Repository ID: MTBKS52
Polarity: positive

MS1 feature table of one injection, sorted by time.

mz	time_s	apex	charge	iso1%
145.012	86	1.0e1	-	-
404.962	87	4.1e0	-	-
267.975	88	3.0e0	-	-
222.061	88	1.8e1	-	-
147.029	88	1.6e1	-	-
452.975	88	1.2e1	-	-
461.957	88	6.1e0	-	-
227.020	89	2.5e1	-	-
125.023	89	2.3e1	-	-
143.035	89	2.1e1	-	-
365.112	89	9.1e0	-	-
314.979	89	6.9e0	-	-
113.028	90	2.6e1	-	-
277.036	90	1.8e1	-	-
148.057	90	1.4e1	-	-
118.086	90	8.1e0	-	-
123.012	90	6.1e0	-	-
141.017	90	2.1e1	-	-
589.870	90	7.4e0	-	-
263.959	91	3.5e1	-	-
381.082	91	3.0e1	-	-
102.090	91	6.1e0	-	-
485.011	91	8.1e0	-	-
247.033	91	3.0e0	-	-
658.917	91	3.0e0	-	-
307.080	92	2.6e1	-	-
189.126	92	1.3e1	-	-
230.992	92	3.6e1	-	-
125.029	92	1.1e1	-	-
193.033	92	9.1e0	-	-
440.983	93	3.6e1	-	-
394.986	93	3.4e1	-	-
336.946	93	9.0e0	-	-
287.972	93	2.3e1	-	-
391.984	93	1.7e1	-	-
589.066	93	1.6e1	-	-
158.015	93	7.1e0	-	-
210.064	93	4.1e0	-	-
133.067	93	4.1e0	-	-
522.021	93	2.0e0	-	-
201.964	94	3.1e1	-	-
492.898	94	7.1e0	-	-
289.985	94	1.5e1	-	-
173.963	94	4.1e0	-	-
161.053	94	3.0e0	-	-
128.030	95	4.1e0	-	-
125.024	95	3.0e0	-	-
209.958	95	3.0e0	-	-
491.875	95	3.0e0	-	-
158.960	96	3.1e1	-	-
128.953	96	2.0e1	-	-
355.078	96	4.1e0	-	-
117.936	97	9.1e0	-	-
175.025	97	4.1e0	-	-
149.943	97	4.1e0	-	-
381.090	98	1.6e1	-	-
175.113	98	8.1e0	-	-
128.949	98	2.3e1	-	-
322.090	98	1.0e1	-	-
112.954	99	5.1e0	-	-
106.057	99	4.1e0	-	-
102.053	99	2.2e0	-	-
332.118	99	3.0e0	-	-
166.075	100	1.0e1	-	-
133.062	100	3.0e0	-	-
111.982	100	3.0e0	-	-
228.974	100	2.9e1	-	-
104.112	100	9.1e0	-	-
104.107	101	1.1e1	-	-
201.958	101	1.4e1	-	-
166.075	101	1.0e1	-	-
256.969	101	1.0e1	-	-
337.591	102	2.1e1	-	-
158.002	102	9.1e0	-	-
187.937	102	5.1e0	-	-
101.021	102	5.6e0	-	-
102.091	102	5.2e0	-	-
113.019	102	4.1e0	-	-
230.165	102	3.0e0	-	-
115.970	104	5.1e0	-	-
329.945	104	3.0e0	-	-
144.986	104	3.0e0	-	-
143.031	105	9.4e0	-	-
170.082	105	3.6e1	-	-
115.038	106	5.7e0	-	-
111.014	106	9.1e0	-	-
195.911	106	2.0e0	-	-
128.954	107	2.9e1	-	-
130.968	107	2.8e1	-	-
292.142	107	1.3e1	-	-
409.098	107	1.0e1	-	-
645.177	108	2.5e1	-	-
148.060	108	1.1e1	-	-
696.102	108	2.8e1	-	-
202.955	108	6.7e0	-	-
333.139	109	3.5e1	-	-
163.951	109	4.1e0	-	-
114.976	109	9.6e0	-	-
158.004	109	7.1e0	-	-
114.047	109	6.7e0	-	-
145.936	110	1.4e1	-	-
131.050	110	7.7e0	-	-
113.965	110	2.6e1	-	-
115.043	110	6.1e0	-	-
102.090	110	4.9e0	-	-
186.963	111	1.5e1	-	-
157.051	111	6.1e0	-	-
145.010	111	1.1e1	-	-
298.571	112	2.9e1	-	-
119.051	113	3.6e1	-	-
189.960	113	2.4e1	-	-
334.037	113	1.0e1	-	-
103.042	113	7.1e0	-	-
217.954	113	2.7e1	-	-
213.983	114	2.2e1	-	-
279.105	114	1.3e1	-	-
261.966	114	1.4e1	-	-
116.075	114	5.2e0	-	-
241.159	115	3.7e1	-	-
145.019	115	1.0e1	-	-
129.019	115	5.1e0	-	-
159.030	115	2.2e1	-	-
102.092	115	6.1e0	-	-
485.024	118	2.0e0	-	-
121.068	119	2.3e1	-	-
194.109	120	4.1e0	-	-
307.081	120	3.2e1	-	-
128.958	120	2.1e1	-	-
201.137	120	7.1e0	-	-
703.154	120	5.1e0	-	-
130.968	121	2.9e1	-	-
484.131	121	9.1e0	-	-
149.959	121	2.0e0	-	-
201.019	121	3.0e0	-	-
116.071	122	2.8e1	-	-
288.201	122	1.9e1	-	-
193.132	122	1.3e1	-	-
277.028	123	6.1e0	-	-
208.944	123	4.1e0	-	-
102.015	124	3.0e0	-	-
175.128	125	4.1e0	-	-
138.975	125	2.0e0	-	-
170.976	125	2.0e0	-	-
111.023	125	1.1e1	-	-
100.507	125	4.2e0	-	-
241.161	127	2.5e1	-	-
145.935	127	9.3e0	-	-
120.083	127	4.1e0	-	-
137.062	128	4.1e0	-	-
166.089	128	1.1e1	-	-
201.004	129	5.1e0	-	-
123.047	129	8.3e0	-	-
114.056	129	4.1e0	-	-
258.137	129	4.1e0	-	-
139.006	130	3.0e0	-	-
130.968	130	3.5e1	-	-
285.884	130	5.1e0	-	-
156.957	131	4.1e0	-	-
128.956	131	2.9e1	1	10
568.127	131	1.8e1	-	-
366.138	131	7.1e0	-	-
271.119	131	3.0e0	-	-
221.096	132	1.6e1	-	-
148.063	132	5.1e0	-	-
276.149	132	3.0e0	-	-
145.934	133	1.0e1	-	-
317.183	133	7.3e0	-	-
112.956	133	6.1e0	-	-
303.169	133	1.0e1	-	-
117.942	133	6.8e0	-	-
101.967	134	2.0e0	-	-
269.116	134	2.7e1	-	-
145.967	134	4.1e0	-	-
185.986	134	3.9e0	-	-
158.010	135	1.0e1	-	-
202.958	135	8.1e0	-	-
137.968	135	3.0e0	-	-
130.966	135	3.4e1	-	-
102.014	135	4.1e0	-	-
120.085	136	6.1e0	-	-
188.083	136	4.1e0	-	-
182.083	137	7.1e0	-	-
117.964	137	7.1e0	-	-
142.962	137	5.1e0	-	-
117.934	139	1.0e1	-	-
184.066	139	3.0e0	-	-
189.124	139	3.1e1	-	-
140.051	139	1.4e1	-	-
102.019	140	3.0e0	-	-
388.222	140	1.9e1	-	-
138.974	140	4.1e0	-	-
102.029	141	5.1e0	-	-
309.086	141	4.1e0	-	-
127.035	141	3.0e0	-	-
143.042	142	5.1e0	-	-
171.171	143	3.0e0	-	-
112.018	144	6.1e0	-	-
143.029	145	4.4e0	-	-
179.049	145	1.3e1	-	-
159.963	145	7.6e0	-	-
117.930	145	4.1e0	-	-
171.991	146	7.1e0	-	-
111.019	147	1.5e1	-	-
100.509	147	8.1e0	-	-
117.962	147	3.0e0	-	-
117.936	148	8.1e0	-	-
157.041	148	5.1e0	-	-
129.016	148	4.1e0	-	-
217.042	149	3.0e0	-	-
114.973	149	1.3e1	-	-
117.072	149	2.0e0	-	-
275.892	149	2.0e0	-	-
128.955	150	3.5e1	-	-
288.203	150	1.1e1	-	-
380.146	150	4.1e0	-	-
390.188	150	6.1e0	-	-
140.997	150	4.1e0	-	-
282.236	150	3.0e0	-	-
151.954	150	3.0e0	-	-
233.079	151	3.0e0	-	-
149.060	153	3.7e1	-	-
166.404	153	1.6e1	-	-
107.050	153	1.5e1	-	-
111.018	155	1.1e1	-	-
477.238	155	3.0e0	-	-
210.937	155	4.1e0	-	-
452.169	156	1.7e1	-	-
202.945	156	5.1e0	-	-
201.970	156	3.0e0	-	-
130.970	157	3.6e1	-	-
156.961	157	5.1e0	-	-
185.960	157	4.1e0	-	-
143.959	157	1.0e1	-	-
201.127	158	3.0e0	-	-
422.159	159	3.7e1	-	-
115.969	159	9.4e0	-	-
155.037	159	2.5e1	-	-
195.119	159	1.6e1	-	-
337.160	159	3.0e0	-	-
186.959	160	2.7e1	-	-
145.934	160	1.3e1	-	-
117.934	160	6.1e0	-	-
306.191	160	2.0e0	-	-
217.111	160	1.4e1	-	-
389.212	160	4.7e0	-	-
102.089	161	6.1e0	-	-
117.960	162	4.1e0	-	-
242.103	162	2.2e1	-	-
319.038	162	1.8e1	-	-
110.016	162	8.1e0	-	-
501.169	162	3.0e0	-	-
376.166	163	8.3e0	-	-
143.960	163	1.1e1	-	-
186.961	164	2.4e1	-	-
286.185	164	9.1e0	-	-
102.012	164	6.1e0	-	-
288.191	164	4.1e0	-	-
408.175	164	3.0e0	-	-
102.096	165	9.1e0	-	-
158.084	165	1.6e1	-	-
100.009	165	3.0e0	-	-
100.511	166	9.8e0	-	-
112.956	166	6.1e0	-	-
136.070	166	2.0e0	-	-
199.986	167	3.2e0	-	-
120.085	167	7.1e0	-	-
126.966	168	4.1e0	-	-
492.182	168	2.0e0	-	-
114.975	169	1.1e1	-	-
169.978	169	1.0e1	-	-
112.013	169	9.9e0	-	-
346.192	169	8.2e0	-	-
132.100	171	1.4e1	-	-
102.093	171	1.0e1	-	-
115.965	171	1.0e1	-	-
103.040	171	7.0e0	-	-
140.964	171	6.1e0	-	-
231.969	172	8.1e0	-	-
310.058	173	3.0e0	-	-
460.236	174	4.1e0	-	-
231.174	174	3.4e1	-	-
159.964	175	8.1e0	-	-
335.107	175	1.7e1	-	-
135.105	175	1.2e1	-	-
115.968	175	1.1e1	-	-
363.162	175	9.1e0	-	-
158.007	176	1.4e1	-	-
247.130	176	1.2e1	-	-
142.962	176	8.1e0	-	-
102.029	176	4.1e0	-	-
130.014	176	5.1e0	-	-
342.215	177	1.9e1	-	-
156.971	177	7.1e0	-	-
261.137	177	6.1e0	-	-
484.116	177	2.0e0	-	-
116.976	177	4.1e0	-	-
100.507	178	7.1e0	-	-
327.217	178	3.0e0	-	-
359.237	178	1.5e1	-	-
332.221	178	1.4e1	-	-
261.983	178	4.1e0	-	-
139.023	178	3.0e0	-	-
132.111	178	2.0e0	-	-
159.969	180	9.1e0	-	-
201.004	181	5.1e0	-	-
145.937	183	1.5e1	-	-
393.219	184	8.1e0	-	-
202.960	184	3.0e0	-	-
131.975	184	4.1e0	-	-
253.122	185	2.5e1	-	-
563.243	185	2.0e0	-	-
151.041	185	7.1e0	-	-
231.171	186	3.5e1	-	-
112.963	186	8.7e0	-	-
229.159	186	3.8e1	-	-
280.115	186	7.1e0	-	-
111.018	187	2.4e1	-	-
157.086	187	1.7e1	-	-
111.513	187	3.0e0	-	-
112.018	187	1.3e1	-	-
102.095	187	8.1e0	-	-
110.022	187	6.1e0	-	-
132.103	187	4.1e0	-	-
449.748	188	2.0e0	-	-
286.893	188	2.0e0	-	-
128.953	189	3.7e1	-	-
100.015	190	5.1e0	-	-
186.961	190	2.9e1	-	-
115.963	190	1.0e1	-	-
100.508	191	7.1e0	-	-
127.964	191	4.1e0	-	-
146.061	192	3.6e1	-	-
700.138	192	1.3e1	-	-
309.025	193	2.0e0	-	-
158.086	193	5.1e0	-	-
481.059	193	2.0e0	-	-
130.008	194	9.1e0	-	-
599.179	194	1.6e1	-	-
102.089	194	7.1e0	-	-
143.957	195	7.1e0	-	-
120.083	195	3.0e0	-	-
171.993	196	8.1e0	-	-
202.949	196	4.1e0	-	-
446.251	196	4.1e0	-	-
266.146	196	3.0e0	-	-
169.988	197	6.1e0	-	-
130.066	197	3.0e0	-	-
139.023	197	5.1e0	-	-
249.041	197	2.0e0	-	-
145.934	198	1.3e1	-	-
433.215	198	4.1e0	-	-
438.135	198	2.0e0	-	-
277.119	198	2.4e1	-	-
177.050	199	3.0e0	-	-
113.014	199	2.0e0	-	-
156.967	199	5.1e0	-	-
437.170	200	4.1e0	-	-
516.137	200	2.3e0	-	-
265.153	200	2.0e1	-	-
155.000	200	1.3e1	-	-
171.153	201	3.0e0	-	-
408.176	202	3.0e0	-	-
158.003	202	1.5e1	-	-
140.951	202	5.1e0	-	-
132.105	202	3.0e0	-	-
611.230	202	2.0e0	-	-
236.940	203	5.1e0	-	-
100.014	203	4.1e0	-	-
128.954	203	3.1e1	-	-
599.160	203	2.2e1	-	-
581.152	203	1.2e1	-	-
186.960	204	3.3e1	-	-
171.994	204	7.1e0	-	-
341.147	204	1.6e1	-	-
111.982	205	1.4e1	-	-
110.020	205	1.0e1	-	-
444.212	205	9.1e0	-	-
100.511	206	1.1e1	-	-
661.130	206	9.1e0	-	-
187.955	206	3.0e0	-	-
145.933	207	1.2e1	-	-
102.015	207	5.6e0	-	-
117.957	207	4.1e0	-	-
102.097	207	4.1e0	-	-
128.030	207	3.0e0	-	-
114.974	208	8.8e0	-	-
693.091	208	2.8e1	-	-
112.018	208	1.0e1	-	-
112.952	209	5.1e0	-	-
111.018	210	2.5e1	-	-
112.014	210	1.4e1	-	-
171.148	210	5.1e0	-	-
377.172	210	3.1e0	-	-
341.149	210	3.0e0	-	-
153.954	210	3.0e0	-	-
177.055	211	5.4e0	-	-
115.963	212	1.0e1	-	-
154.997	212	9.1e0	-	-
702.195	213	3.5e1	-	-
127.075	213	3.0e1	-	-
